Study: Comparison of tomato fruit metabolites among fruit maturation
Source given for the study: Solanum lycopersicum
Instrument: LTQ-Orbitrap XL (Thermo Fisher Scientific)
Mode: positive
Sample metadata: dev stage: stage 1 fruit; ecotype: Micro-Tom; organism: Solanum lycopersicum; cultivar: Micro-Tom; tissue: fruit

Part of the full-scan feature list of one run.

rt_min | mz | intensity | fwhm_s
16.22 | 192.066 | 4.1e4 | 41
16.22 | 224.055 | 3.3e4 | 24
16.25 | 254.102 | 1.4e5 | 45
16.25 | 468.244 | 7.6e4 | 13
16.25 | 238.071 | 6.9e4 | 45
16.25 | 289.165 | 3.4e4 | 26
16.25 | 240.159 | 2.8e4 | 22
16.28 | 550.177 | 6.9e4 | 13
16.28 | 506.223 | 6.0e4 | 22
16.28 | 191.183 | 3.0e4 | 14
16.31 | 214.107 | 3.9e4 | 45
16.33 | 468.205 | 5.7e4 | 13
16.33 | 458.275 | 3.2e4 | 38
16.36 | 334.165 | 3.8e4 | 13
16.39 | 566.244 | 4.9e4 | 11
16.39 | 352.175 | 4.6e4 | 13
16.42 | 266.147 | 3.9e4 | 28
16.46 | 702.297 | 6.9e4 | 11
16.46 | 254.175 | 3.0e4 | 18
16.46 | 685.270 | 2.8e4 | 11
16.49 | 689.335 | 5.9e4 | 11
16.52 | 446.181 | 1.1e5 | 13
16.55 | 597.181 | 1.3e5 | 11
16.55 | 435.128 | 6.6e4 | 11
16.58 | 303.050 | 1.4e5 | 11
16.58 | 465.103 | 4.8e4 | 11
16.58 | 765.185 | 4.3e4 | 11
16.58 | 827.155 | 3.0e4 | 10
16.58 | 391.078 | 2.9e4 | 7
16.58 | 796.115 | 2.8e4 | 11
16.64 | 400.244 | 8.3e4 | 15
16.67 | 250.191 | 1.2e5 | 15
16.67 | 564.359 | 5.6e4 | 10
16.67 | 269.199 | 4.4e4 | 12
16.69 | 265.143 | 2.8e5 | 28
16.69 | 247.133 | 2.2e5 | 13
16.69 | 424.218 | 7.6e4 | 14
16.69 | 449.178 | 4.9e4 | 10
16.69 | 279.243 | 2.9e4 | 15
16.72 | 533.259 | 1.3e5 | 12
16.72 | 140.125 | 1.0e5 | 11
16.72 | 151.112 | 8.2e4 | 15
16.72 | 146.165 | 7.5e4 | 13
16.72 | 472.254 | 7.0e4 | 15
16.72 | 149.140 | 5.4e4 | 15
16.72 | 371.206 | 4.9e4 | 10
16.72 | 268.208 | 3.9e4 | 13
16.72 | 694.234 | 3.7e4 | 11
16.72 | 268.196 | 3.7e4 | 13
16.72 | 642.239 | 3.5e4 | 10
16.75 | 426.233 | 7.8e4 | 13
16.78 | 303.090 | 1.6e5 | 13
16.78 | 788.297 | 4.4e4 | 10
16.80 | 540.244 | 1.1e5 | 11
16.83 | 348.186 | 1.5e5 | 10
16.83 | 235.185 | 3.7e4 | 23
16.85 | 302.232 | 7.0e4 | 18
16.85 | 348.274 | 5.1e4 | 10
16.85 | 352.233 | 4.3e4 | 235
16.85 | 606.239 | 3.4e4 | 10
16.85 | 320.186 | 3.2e4 | 18
16.85 | 693.349 | 3.2e4 | 15
16.85 | 327.415 | 2.9e4 | 16
16.88 | 460.218 | 3.0e4 | 13
16.91 | 282.112 | 4.1e4 | 12
16.91 | 323.128 | 3.1e4 | 14
16.91 | 602.244 | 2.7e4 | 10
16.94 | 503.191 | 1.8e5 | 10
16.94 | 341.138 | 4.2e4 | 10
16.94 | 248.186 | 3.9e4 | 15
16.94 | 149.646 | 3.2e4 | 20
16.94 | 786.282 | 3.0e4 | 9
16.97 | 287.055 | 1.5e5 | 11
17.00 | 449.108 | 4.9e4 | 9
17.00 | 426.197 | 3.0e4 | 14
17.00 | 198.975 | 2.8e4 | 13
17.00 | 552.301 | 2.7e4 | 9
17.03 | 1160.403 | 7.6e4 | 9
17.06 | 198.097 | 6.2e4 | 40
17.06 | 470.221 | 2.7e4 | 9
17.09 | 434.238 | 1.5e5 | 22
17.09 | 491.239 | 5.3e4 | 11
17.09 | 610.395 | 5.1e4 | 11
17.09 | 542.288 | 5.1e4 | 11
17.09 | 198.977 | 2.8e4 | 11
17.12 | 272.186 | 1.0e5 | 22
17.12 | 470.259 | 4.5e4 | 13
17.12 | 468.163 | 3.6e4 | 11
17.18 | 435.242 | 3.4e4 | 23
17.21 | 641.171 | 9.2e4 | 11
17.21 | 503.249 | 8.5e4 | 9
17.21 | 317.065 | 3.9e4 | 10
17.21 | 146.081 | 3.3e4 | 40
17.21 | 443.218 | 2.9e4 | 10
17.24 | 111.044 | 3.1e4 | 28
17.27 | 315.134 | 4.4e4 | 12
17.30 | 600.265 | 1.2e5 | 12
17.30 | 413.217 | 5.5e4 | 12
17.30 | 233.154 | 2.8e4 | 12
17.32 | 238.191 | 3.9e4 | 15
17.35 | 231.050 | 4.3e4 | 12
17.35 | 365.159 | 3.5e4 | 12
17.38 | 401.181 | 1.7e5 | 14
17.38 | 249.060 | 1.1e5 | 12
17.38 | 135.117 | 9.1e4 | 12
17.38 | 383.170 | 8.9e4 | 12
17.38 | 419.191 | 7.3e4 | 12
17.38 | 286.285 | 5.3e4 | 25
17.38 | 473.110 | 2.8e4 | 12
17.41 | 153.127 | 3.5e4 | 20
17.44 | 570.254 | 7.2e4 | 10
17.44 | 235.185 | 4.0e4 | 30
17.47 | 568.239 | 1.9e5 | 10
17.47 | 235.175 | 3.8e4 | 41
17.52 | 476.191 | 2.6e5 | 12
17.52 | 608.385 | 4.0e4 | 10
17.58 | 611.138 | 2.0e5 | 13
17.58 | 633.142 | 1.0e5 | 16
17.58 | 695.113 | 7.6e4 | 16
17.58 | 664.072 | 5.7e4 | 15
17.58 | 611.088 | 5.0e4 | 10
17.58 | 611.238 | 4.7e4 | 10
17.58 | 611.106 | 3.6e4 | 11
17.58 | 334.063 | 3.3e4 | 11
17.58 | 611.077 | 3.0e4 | 8
17.58 | 1086.345 | 3.0e4 | 10
17.58 | 705.099 | 2.8e4 | 13
17.61 | 325.057 | 1.0e5 | 11
17.61 | 599.197 | 9.9e4 | 11
17.61 | 655.125 | 9.2e4 | 15
17.61 | 630.134 | 8.1e4 | 8
17.61 | 333.044 | 6.3e4 | 11
17.61 | 466.192 | 6.1e4 | 11
17.61 | 612.142 | 5.6e4 | 11
17.61 | 612.183 | 5.0e4 | 11
17.61 | 126.055 | 4.4e4 | 231
17.61 | 218.081 | 4.2e4 | 170
17.61 | 700.281 | 4.2e4 | 11
17.61 | 317.069 | 3.9e4 | 11
17.61 | 935.211 | 3.3e4 | 8
17.61 | 1245.272 | 3.2e4 | 10
17.63 | 449.108 | 1.6e5 | 11
17.63 | 152.790 | 6.9e4 | 11
17.63 | 626.171 | 6.8e4 | 13
17.63 | 665.080 | 6.7e4 | 15
17.63 | 635.119 | 4.7e4 | 15
17.63 | 649.117 | 3.0e4 | 15
17.63 | 415.089 | 2.8e4 | 13
17.66 | 611.203 | 6.0e4 | 13
17.66 | 1219.434 | 3.5e4 | 15
17.66 | 611.223 | 3.5e4 | 15
17.68 | 198.976 | 3.1e4 | 17
17.71 | 492.244 | 3.4e4 | 12
17.74 | 388.160 | 1.5e5 | 12
17.74 | 178.086 | 3.4e4 | 276
17.74 | 602.244 | 2.8e4 | 9
17.77 | 371.206 | 1.2e5 | 13
17.77 | 209.154 | 7.6e4 | 11
17.77 | 517.275 | 4.6e4 | 13
17.77 | 554.281 | 3.8e4 | 11
17.80 | 272.186 | 1.5e5 | 21
17.80 | 981.667 | 3.0e4 | 10
17.83 | 785.936 | 6.9e4 | 13
17.83 | 786.136 | 4.8e4 | 11
17.83 | 981.918 | 3.7e4 | 11
17.83 | 786.336 | 3.5e4 | 9
17.83 | 785.334 | 3.2e4 | 13
17.83 | 655.115 | 3.1e4 | 11
17.83 | 654.947 | 3.0e4 | 8
17.86 | 785.736 | 8.2e4 | 13
17.86 | 785.535 | 6.6e4 | 15
17.86 | 286.111 | 2.9e4 | 11
17.86 | 348.274 | 2.7e4 | 37
17.93 | 506.223 | 4.3e4 | 39
17.96 | 436.218 | 2.3e5 | 13
17.96 | 595.166 | 1.6e5 | 11
17.96 | 608.234 | 7.7e4 | 11
17.96 | 287.055 | 7.0e4 | 11
17.96 | 624.269 | 3.1e4 | 9
17.99 | 518.260 | 2.8e4 | 15
18.02 | 521.249 | 4.8e4 | 11
18.02 | 177.055 | 2.8e4 | 15
18.05 | 330.134 | 9.9e4 | 11
18.05 | 600.265 | 4.6e4 | 11
18.05 | 224.186 | 3.8e4 | 20
18.11 | 207.159 | 1.1e5 | 20
18.14 | 626.244 | 3.9e4 | 11
18.14 | 366.176 | 3.6e4 | 11
18.17 | 725.347 | 3.9e4 | 11
18.21 | 249.060 | 8.8e4 | 11
18.21 | 419.191 | 6.7e4 | 11
18.21 | 465.103 | 6.7e4 | 11
18.21 | 552.207 | 5.3e4 | 11
18.21 | 800.346 | 3.5e4 | 11
18.21 | 153.127 | 2.8e4 | 17
18.24 | 219.102 | 2.6e5 | 11
18.24 | 237.112 | 2.0e5 | 11
18.24 | 540.244 | 1.2e5 | 11
18.24 | 523.217 | 1.1e5 | 11
18.24 | 848.224 | 5.3e4 | 11
18.24 | 304.248 | 3.1e4 | 9
18.24 | 511.192 | 2.9e4 | 11
18.27 | 570.254 | 5.7e4 | 11
18.33 | 444.270 | 4.1e4 | 23
18.33 | 344.149 | 3.2e4 | 11
18.39 | 606.239 | 7.6e4 | 11
18.39 | 517.275 | 5.0e4 | 13
18.39 | 516.207 | 4.4e4 | 10
18.39 | 320.186 | 4.0e4 | 11
18.39 | 819.916 | 3.6e4 | 39
18.43 | 622.297 | 3.2e4 | 10
18.46 | 906.360 | 3.7e4 | 10
18.49 | 934.501 | 7.0e4 | 12
18.53 | 198.979 | 2.8e4 | 16
18.56 | 457.155 | 2.2e5 | 10
18.56 | 295.102 | 2.2e5 | 12
18.56 | 1270.607 | 1.6e5 | 10
18.56 | 652.405 | 1.5e5 | 12
18.56 | 325.113 | 1.1e5 | 12
18.56 | 554.780 | 5.6e4 | 8
18.56 | 662.262 | 5.2e4 | 8
18.56 | 459.186 | 5.0e4 | 12
18.56 | 635.807 | 4.6e4 | 8
18.56 | 538.228 | 4.6e4 | 14
18.56 | 657.789 | 4.0e4 | 8
18.56 | 840.423 | 3.8e4 | 8
18.59 | 586.249 | 5.2e4 | 12
18.59 | 540.207 | 3.7e4 | 12
18.63 | 542.288 | 1.2e5 | 12
18.63 | 610.395 | 9.1e4 | 12
18.63 | 1066.543 | 5.7e4 | 12
18.66 | 416.264 | 3.3e4 | 28
18.69 | 371.206 | 2.3e5 | 18
18.69 | 209.154 | 9.7e4 | 20
18.69 | 388.233 | 5.6e4 | 18
18.69 | 594.351 | 4.7e4 | 12
18.69 | 191.143 | 4.1e4 | 14
18.73 | 698.302 | 1.1e5 | 12
18.73 | 472.175 | 5.7e4 | 12
18.73 | 137.096 | 2.9e4 | 381
18.76 | 436.218 | 1.8e5 | 14
18.76 | 383.170 | 4.0e4 | 12
18.76 | 569.186 | 3.3e4 | 12
18.79 | 440.191 | 9.2e4 | 12
18.79 | 632.320 | 6.4e4 | 10
18.79 | 305.105 | 4.8e4 | 12
18.79 | 135.117 | 4.1e4 | 14
18.79 | 401.180 | 3.9e4 | 14
18.79 | 1146.754 | 3.4e4 | 86
18.79 | 365.159 | 2.9e4 | 14
18.79 | 274.092 | 2.8e4 | 128
18.82 | 198.984 | 2.9e4 | 17
18.85 | 476.213 | 5.0e4 | 13
18.85 | 410.144 | 4.2e4 | 13
18.85 | 427.171 | 3.5e4 | 12
18.85 | 237.187 | 3.4e4 | 588
18.85 | 1123.678 | 3.4e4 | 193
18.89 | 989.313 | 3.8e4 | 10
18.89 | 318.227 | 3.5e4 | 25
18.92 | 906.360 | 1.0e5 | 10
18.92 | 934.501 | 4.0e4 | 12
19.01 | 113.964 | 2.8e4 | 196
19.05 | 517.275 | 1.1e5 | 12
19.05 | 320.186 | 5.8e4 | 13
19.05 | 500.249 | 3.5e4 | 12
19.08 | 235.176 | 3.8e4 | 25
19.08 | 378.046 | 3.0e4 | 19
19.11 | 432.698 | 4.9e4 | 11
19.14 | 594.400 | 1.9e5 | 13
19.14 | 468.270 | 1.6e5 | 9
19.14 | 325.113 | 8.6e4 | 13
19.14 | 432.347 | 7.0e4 | 13
19.14 | 102.056 | 4.6e4 | 9
19.17 | 210.076 | 2.9e4 | 186
19.20 | 598.249 | 1.7e5 | 11
19.20 | 401.159 | 2.9e4 | 9
19.27 | 198.987 | 3.1e4 | 11
19.30 | 238.191 | 1.6e5 | 15
19.30 | 149.646 | 6.7e4 | 11
19.30 | 235.186 | 3.3e4 | 76
19.33 | 660.250 | 4.7e4 | 11
19.33 | 829.413 | 3.8e4 | 11
19.36 | 428.249 | 5.4e4 | 13
19.39 | 743.325 | 3.3e4 | 9
19.39 | 998.351 | 2.8e4 | 9
19.39 | 198.984 | 2.8e4 | 12
19.42 | 649.086 | 3.8e4 | 9
19.42 | 595.145 | 3.6e4 | 12
19.42 | 638.378 | 3.3e4 | 10
19.45 | 503.191 | 2.7e5 | 10
19.45 | 449.108 | 2.2e5 | 10
19.45 | 325.143 | 6.1e4 | 10
19.45 | 617.148 | 4.5e4 | 12
19.45 | 639.130 | 3.7e4 | 10
19.45 | 679.118 | 3.3e4 | 10
19.45 | 1006.186 | 3.2e4 | 23
19.45 | 1189.325 | 3.1e4 | 7
19.45 | 433.113 | 2.9e4 | 10
19.45 | 341.138 | 2.9e4 | 14
19.50 | 302.232 | 3.4e4 | 12
19.59 | 295.102 | 1.5e5 | 11
19.59 | 457.155 | 1.5e5 | 11
19.59 | 432.347 | 1.2e5 | 11
19.59 | 548.306 | 8.6e4 | 11
19.59 | 325.113 | 7.6e4 | 13
19.59 | 444.751 | 4.0e4 | 11
19.59 | 525.777 | 2.7e4 | 9
19.62 | 492.244 | 3.8e4 | 11
19.65 | 459.186 | 2.2e5 | 13
19.65 | 476.213 | 6.1e4 | 11
19.65 | 542.288 | 5.0e4 | 12
19.65 | 1066.544 | 2.9e4 | 10
19.69 | 644.320 | 7.6e4 | 10
19.69 | 541.299 | 6.0e4 | 13
19.69 | 814.458 | 4.2e4 | 10
19.69 | 610.395 | 4.2e4 | 13
19.72 | 1006.042 | 2.9e4 | 17
19.75 | 551.294 | 2.8e4 | 10
19.79 | 198.985 | 2.8e4 | 40
19.82 | 450.306 | 5.8e4 | 12
19.82 | 122.096 | 5.5e4 | 231
19.82 | 840.422 | 4.2e4 | 10
19.82 | 132.004 | 4.1e4 | 575
19.85 | 378.045 | 2.9e4 | 42
19.88 | 625.176 | 1.4e5 | 11
19.91 | 712.281 | 1.2e5 | 12
19.91 | 601.213 | 6.4e4 | 19
19.91 | 388.175 | 3.6e4 | 12
19.98 | 841.350 | 3.9e4 | 10
19.98 | 989.313 | 3.0e4 | 8
20.01 | 404.191 | 8.8e4 | 12
20.01 | 432.347 | 5.7e4 | 14
20.01 | 570.301 | 4.4e4 | 14
20.01 | 520.239 | 3.8e4 | 23
20.01 | 387.165 | 3.4e4 | 14
20.04 | 556.286 | 2.5e5 | 12
20.04 | 695.292 | 6.9e4 | 12
20.04 | 1094.538 | 5.6e4 | 14
20.04 | 711.287 | 3.6e4 | 14
20.04 | 225.112 | 3.5e4 | 19
20.04 | 466.746 | 2.9e4 | 12
20.04 | 677.282 | 2.8e4 | 8
20.07 | 898.479 | 7.9e4 | 14
20.14 | 146.165 | 2.8e4 | 12
20.17 | 296.270 | 1.4e5 | 16
20.17 | 238.071 | 7.9e4 | 171
20.17 | 350.217 | 6.6e4 | 16
20.17 | 198.986 | 3.0e4 | 18
20.20 | 188.165 | 5.2e4 | 16
20.24 | 282.218 | 1.7e5 | 14
20.24 | 392.228 | 4.2e4 | 43
20.27 | 590.244 | 7.0e4 | 12
20.27 | 416.195 | 6.8e4 | 16
20.27 | 399.168 | 3.1e4 | 16
20.34 | 725.346 | 2.6e5 | 10
20.34 | 976.511 | 8.9e4 | 12
20.40 | 457.155 | 8.6e4 | 16
20.40 | 643.312 | 6.9e4 | 10
20.40 | 812.443 | 3.9e4 | 10
20.43 | 563.294 | 1.8e5 | 12
20.43 | 533.283 | 1.7e5 | 10
20.43 | 592.384 | 1.5e5 | 12
20.43 | 652.406 | 1.4e5 | 12
20.43 | 295.102 | 8.7e4 | 16
20.43 | 1108.554 | 6.8e4 | 12
20.43 | 125.986 | 6.2e4 | 236
20.43 | 550.228 | 3.0e4 | 29
20.43 | 490.352 | 2.8e4 | 12
20.43 | 499.217 | 2.8e4 | 12
20.47 | 388.175 | 4.4e4 | 12
20.47 | 430.331 | 3.0e4 | 12
20.47 | 567.255 | 2.9e4 | 16
20.50 | 213.149 | 3.0e4 | 393
20.53 | 496.239 | 8.5e4 | 12
20.53 | 659.325 | 4.5e4 | 8
20.53 | 479.118 | 2.7e4 | 12
20.57 | 549.296 | 5.0e4 | 13
20.60 | 626.244 | 2.0e5 | 13
20.60 | 609.218 | 7.7e4 | 11
20.60 | 219.102 | 4.3e4 | 11
20.63 | 468.270 | 8.0e4 | 11
20.63 | 591.207 | 4.2e4 | 11
20.66 | 457.207 | 1.5e5 | 13
20.66 | 100.055 | 1.3e5 | 11
20.66 | 459.264 | 8.3e4 | 11
20.66 | 100.167 | 6.4e4 | 11
20.66 | 260.222 | 5.6e4 | 11
20.66 | 327.449 | 2.9e4 | 7
20.66 | 538.228 | 2.8e4 | 7
20.69 | 536.249 | 7.3e4 | 13
20.69 | 167.013 | 6.6e4 | 419
20.69 | 374.196 | 6.2e4 | 11
20.72 | 235.176 | 3.7e4 | 44
20.72 | 378.045 | 3.4e4 | 53
20.74 | 818.412 | 1.8e5 | 884
20.78 | 653.325 | 2.5e5 | 9
20.78 | 832.469 | 8.0e4 | 9
20.78 | 538.219 | 3.0e4 | 11
20.78 | 448.254 | 3.0e4 | 35
20.78 | 526.218 | 2.9e4 | 15
